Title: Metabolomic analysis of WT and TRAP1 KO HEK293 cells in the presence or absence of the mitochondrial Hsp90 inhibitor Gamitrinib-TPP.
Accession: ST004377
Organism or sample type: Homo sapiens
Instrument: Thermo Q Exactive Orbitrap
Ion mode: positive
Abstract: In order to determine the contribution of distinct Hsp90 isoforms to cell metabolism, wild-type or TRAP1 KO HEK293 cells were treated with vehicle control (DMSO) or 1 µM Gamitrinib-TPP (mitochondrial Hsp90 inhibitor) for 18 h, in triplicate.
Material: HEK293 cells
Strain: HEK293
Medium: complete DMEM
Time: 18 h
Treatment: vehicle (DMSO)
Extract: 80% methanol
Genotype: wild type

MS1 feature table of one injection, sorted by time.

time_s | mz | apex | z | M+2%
710 | 120.056 | 3.9e4 | - | -
710 | 260.074 | 3.8e4 | - | -
710 | 124.059 | 3.8e4 | - | -
710 | 536.165 | 3.4e4 | - | -
710 | 418.006 | 3.2e4 | - | -
710 | 152.082 | 2.9e4 | - | -
710 | 277.103 | 2.8e4 | - | -
710 | 184.133 | 2.4e4 | - | -
711 | 361.074 | 2.3e5 | - | -
711 | 339.092 | 7.3e4 | - | -
711 | 318.048 | 6.5e4 | - | -
711 | 74.024 | 6.2e4 | - | -
711 | 378.014 | 3.9e4 | - | -
711 | 144.138 | 3.7e4 | - | -
711 | 198.168 | 3.2e4 | - | -
711 | 261.155 | 3.2e4 | - | -
711 | 326.014 | 3.0e4 | - | -
711 | 124.076 | 3.0e4 | - | -
711 | 214.006 | 2.9e4 | - | -
711 | 201.087 | 2.6e4 | - | -
712 | 157.080 | 2.1e5 | - | -
712 | 768.122 | 1.4e5 | 1 | -
712 | 116.034 | 1.1e5 | - | -
712 | 157.061 | 1.1e5 | - | -
712 | 193.982 | 8.0e4 | - | -
712 | 175.072 | 7.7e4 | - | -
712 | 233.059 | 2.7e4 | - | -
712 | 252.144 | 2.2e4 | - | -
712 | 185.092 | 2.2e4 | - | -
714 | 304.114 | 8.5e4 | - | -
714 | 347.167 | 7.0e4 | - | -
714 | 333.028 | 6.9e4 | - | -
714 | 127.073 | 6.4e4 | - | -
714 | 158.081 | 5.0e4 | - | -
714 | 139.050 | 4.7e4 | - | -
714 | 126.074 | 4.4e4 | - | -
714 | 105.074 | 4.0e4 | - | -
714 | 106.086 | 3.6e4 | - | -
714 | 242.063 | 3.5e4 | - | -
714 | 133.105 | 3.1e4 | - | -
714 | 182.032 | 2.8e4 | - | -
714 | 219.035 | 2.7e4 | - | -
714 | 108.068 | 2.5e4 | - | -
714 | 164.107 | 2.5e4 | - | -
715 | 326.096 | 1.2e5 | - | -
715 | 472.082 | 5.5e4 | - | -
715 | 374.036 | 4.8e4 | - | -
715 | 489.114 | 4.6e4 | - | -
715 | 156.027 | 4.5e4 | - | -
715 | 383.057 | 4.5e4 | - | -
715 | 299.085 | 3.9e4 | - | -
715 | 275.171 | 3.4e4 | - | -
715 | 113.046 | 2.5e4 | - | -
715 | 234.145 | 2.4e4 | - | -
715 | 355.010 | 2.4e4 | - | -
715 | 328.125 | 2.4e4 | - | -
715 | 84.057 | 2.3e4 | - | -
715 | 494.064 | 2.1e4 | - | -
715 | 308.076 | 2.0e4 | - | -
715 | 115.050 | 2.0e4 | - | -
715 | 331.044 | 2.0e4 | - | -
716 | 394.104 | 1.2e5 | 1 | -
716 | 271.032 | 7.5e4 | - | -
716 | 438.124 | 5.2e4 | - | -
716 | 336.077 | 4.8e4 | - | -
716 | 177.062 | 4.1e4 | - | -
716 | 238.092 | 3.6e4 | - | -
716 | 790.103 | 3.4e4 | - | -
716 | 135.042 | 3.4e4 | - | -
716 | 179.012 | 3.3e4 | - | -
716 | 126.066 | 2.9e4 | - | -
716 | 522.203 | 2.5e4 | - | -
716 | 186.112 | 2.4e4 | - | -
716 | 137.065 | 2.3e4 | - | -
716 | 480.100 | 2.1e4 | - | -
716 | 84.056 | 1.9e4 | - | -
717 | 199.044 | 2.2e5 | - | -
717 | 233.077 | 2.0e5 | - | -
717 | 250.051 | 1.8e5 | - | -
717 | 395.119 | 1.0e5 | 1 | -
717 | 331.147 | 6.2e4 | - | -
717 | 147.113 | 5.1e4 | - | -
717 | 157.074 | 4.0e4 | - | -
717 | 212.022 | 3.2e4 | - | -
717 | 527.158 | 2.6e4 | - | -
717 | 405.199 | 2.6e4 | - | -
717 | 280.103 | 2.4e4 | - | -
717 | 390.105 | 2.4e4 | - | -
717 | 159.065 | 2.0e4 | - | -
717 | 468.135 | 2.0e4 | - | -
717 | 450.099 | 2.0e4 | - | -
717 | 239.149 | 1.7e4 | - | -
719 | 249.108 | 1.9e5 | - | -
719 | 122.081 | 9.7e4 | - | -
719 | 391.101 | 8.2e4 | - | -
719 | 199.990 | 5.0e4 | - | -
719 | 385.003 | 3.0e4 | - | -
719 | 160.097 | 2.7e4 | - | -
719 | 242.284 | 2.5e4 | - | -
719 | 365.105 | 2.1e4 | - | -
